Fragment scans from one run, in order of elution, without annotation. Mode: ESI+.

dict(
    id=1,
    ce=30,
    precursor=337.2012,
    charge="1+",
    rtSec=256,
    msms={51.894: 52, 71.087: 57, 78.977: 63, 92.101: 100, 92.106: 71, 109.102: 99, 123.117: 90, 191.040: 65, 209.981: 59, 219.191: 54, 298.797: 59}
)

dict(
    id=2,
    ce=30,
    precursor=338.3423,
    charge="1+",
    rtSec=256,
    msms={57.071: 79, 67.055: 50, 69.071: 100, 71.086: 65, 83.086: 97, 85.102: 49, 95.086: 75, 97.102: 78, 111.081: 50, 111.117: 67, 123.117: 56, 196.143: 40, 321.317: 49, 338.340: 64}
)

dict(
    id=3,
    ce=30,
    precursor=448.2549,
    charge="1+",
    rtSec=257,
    msms={88.113: 100, 92.101: 22, 100.012: 20, 185.823: 20, 247.804: 23, 360.753: 26, 361.129: 22, 430.437: 21}
)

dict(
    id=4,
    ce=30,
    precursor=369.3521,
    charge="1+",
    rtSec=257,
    msms={123.081: 87, 123.117: 78, 161.132: 100, 175.148: 95, 191.030: 86, 369.350: 82}
)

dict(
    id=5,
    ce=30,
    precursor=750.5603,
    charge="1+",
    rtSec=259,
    msms={88.113: 100, 92.103: 11, 171.033: 6, 402.137: 4, 526.572: 6, 528.142: 5, 657.641: 5, 740.331: 5}
)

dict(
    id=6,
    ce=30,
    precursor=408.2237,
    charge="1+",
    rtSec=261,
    msms={62.709: 86, 66.209: 73, 90.075: 86, 129.517: 81, 239.739: 100}
)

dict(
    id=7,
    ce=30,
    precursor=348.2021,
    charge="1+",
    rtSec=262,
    msms={80.026: 31, 113.060: 33, 169.086: 100, 211.787: 36}
)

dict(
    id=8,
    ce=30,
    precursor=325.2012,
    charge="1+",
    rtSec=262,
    msms={92.103: 100, 95.891: 46, 101.991: 56, 123.081: 69, 222.799: 52}
)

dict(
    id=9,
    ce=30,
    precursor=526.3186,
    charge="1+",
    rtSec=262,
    msms={88.113: 78, 89.060: 48, 97.063: 35, 102.128: 40, 135.080: 79, 198.104: 45, 209.118: 100, 251.164: 84, 259.119: 37, 321.674: 39, 335.102: 40, 404.810: 41}
)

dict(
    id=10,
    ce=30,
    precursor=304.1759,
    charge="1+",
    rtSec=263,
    msms={54.363: 78, 66.291: 89, 80.669: 91, 98.341: 96, 212.885: 100}
)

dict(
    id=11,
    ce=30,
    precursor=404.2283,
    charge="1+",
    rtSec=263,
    msms={57.892: 66, 88.113: 100, 97.129: 64, 102.128: 98, 169.047: 79, 170.194: 76}
)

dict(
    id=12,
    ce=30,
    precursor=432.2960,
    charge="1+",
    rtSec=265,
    msms={72.902: 21, 88.113: 100, 92.102: 31, 219.110: 24, 222.204: 21, 315.027: 23, 370.694: 26}
)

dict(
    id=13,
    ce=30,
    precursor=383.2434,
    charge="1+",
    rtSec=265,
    msms={61.505: 81, 68.675: 99, 70.392: 95, 164.798: 97, 173.095: 100}
)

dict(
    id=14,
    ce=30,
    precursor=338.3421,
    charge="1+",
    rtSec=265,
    msms={69.071: 58, 71.086: 60, 81.071: 37, 83.086: 100, 95.086: 64, 97.065: 52, 97.102: 75, 100.076: 39, 109.101: 40, 111.117: 51, 128.881: 33, 135.117: 45, 178.806: 34, 303.305: 57, 320.685: 36, 321.311: 36, 338.341: 79}
)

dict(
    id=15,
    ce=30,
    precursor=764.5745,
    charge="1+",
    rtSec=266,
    msms={60.082: 7, 68.037: 7, 102.128: 100, 648.546: 8}
)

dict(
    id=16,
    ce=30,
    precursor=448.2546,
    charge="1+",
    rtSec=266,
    msms={88.113: 85, 92.105: 100, 417.458: 37, 444.974: 32}
)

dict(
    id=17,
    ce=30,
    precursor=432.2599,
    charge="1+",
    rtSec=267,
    msms={88.113: 100, 92.106: 20, 166.954: 21, 283.021: 22}
)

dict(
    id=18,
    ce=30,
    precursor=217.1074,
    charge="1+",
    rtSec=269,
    msms={73.029: 31, 91.892: 29, 92.100: 56, 92.105: 77, 111.045: 67, 114.092: 61, 115.051: 49, 123.834: 32, 152.889: 31, 155.070: 100, 157.097: 32, 173.081: 54, 213.944: 31, 217.106: 64}
)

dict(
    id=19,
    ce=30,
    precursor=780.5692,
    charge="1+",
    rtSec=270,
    msms={118.123: 100, 197.157: 20, 509.480: 21, 729.936: 23}
)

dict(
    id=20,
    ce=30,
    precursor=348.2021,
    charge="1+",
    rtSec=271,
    msms={92.104: 55, 102.128: 36, 109.065: 47, 121.867: 35, 163.050: 35, 169.086: 100, 187.906: 32, 291.716: 41, 327.681: 44}
)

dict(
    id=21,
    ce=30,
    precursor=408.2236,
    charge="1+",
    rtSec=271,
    msms={50.148: 81, 52.359: 69, 57.298: 69, 57.641: 73, 58.869: 79, 63.673: 100, 76.556: 83, 81.478: 88, 103.754: 81, 173.449: 91, 204.064: 88, 275.707: 89}
)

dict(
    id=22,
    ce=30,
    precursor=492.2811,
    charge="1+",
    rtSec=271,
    msms={59.061: 44, 88.113: 100, 102.129: 53, 136.066: 31, 328.056: 35}
)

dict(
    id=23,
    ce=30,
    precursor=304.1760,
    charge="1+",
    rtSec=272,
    msms={66.987: 67, 72.926: 71, 80.044: 74, 81.965: 69, 92.103: 100, 93.902: 67, 169.038: 70, 206.117: 70, 286.224: 95}
)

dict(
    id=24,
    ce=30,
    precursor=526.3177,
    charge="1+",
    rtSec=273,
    msms={88.113: 100, 134.997: 37, 135.081: 98, 138.173: 39, 209.118: 96, 332.950: 42}
)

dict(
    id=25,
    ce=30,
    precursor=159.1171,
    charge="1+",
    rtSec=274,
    msms={72.033: 10, 74.061: 10, 87.956: 10, 92.101: 19, 98.985: 27, 99.045: 33, 99.056: 21, 99.081: 19, 108.851: 12, 118.123: 36, 131.086: 11, 159.117: 100}
)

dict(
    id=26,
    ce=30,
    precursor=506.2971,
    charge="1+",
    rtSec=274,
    msms={62.987: 26, 65.906: 29, 88.113: 100, 92.106: 35, 95.933: 35}
)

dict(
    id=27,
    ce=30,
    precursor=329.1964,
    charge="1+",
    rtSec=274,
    msms={63.918: 79, 82.067: 76, 98.984: 100, 100.133: 82, 169.152: 83, 205.139: 92}
)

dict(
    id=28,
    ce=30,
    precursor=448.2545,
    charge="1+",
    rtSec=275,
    msms={76.082: 19, 88.113: 100, 92.104: 47, 103.071: 23, 209.117: 30, 214.167: 20, 235.951: 19, 300.128: 25, 442.660: 30}
)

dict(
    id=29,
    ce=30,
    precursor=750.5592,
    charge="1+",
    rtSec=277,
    msms={53.119: 4, 63.414: 4, 69.160: 4, 69.673: 4, 69.803: 5, 88.113: 100, 92.104: 9, 100.210: 5, 103.912: 5, 138.286: 4, 153.592: 5, 159.322: 4, 175.293: 5, 191.265: 6}
)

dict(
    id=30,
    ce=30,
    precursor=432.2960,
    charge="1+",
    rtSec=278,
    msms={88.113: 100, 89.862: 16, 92.103: 29, 104.944: 17, 136.138: 16, 192.207: 17, 216.909: 20}
)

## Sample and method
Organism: Homo sapiens
Mass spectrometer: Thermo Q Exactive Orbitrap
This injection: method: positive ion mode, C18 reversed phase; extract: methanol; strain: A375; material: melanoma cells; chromatography: Reversed phase; Phenomenex Kinetex C18 (30 x 2.1mm,1.7 um)
Project: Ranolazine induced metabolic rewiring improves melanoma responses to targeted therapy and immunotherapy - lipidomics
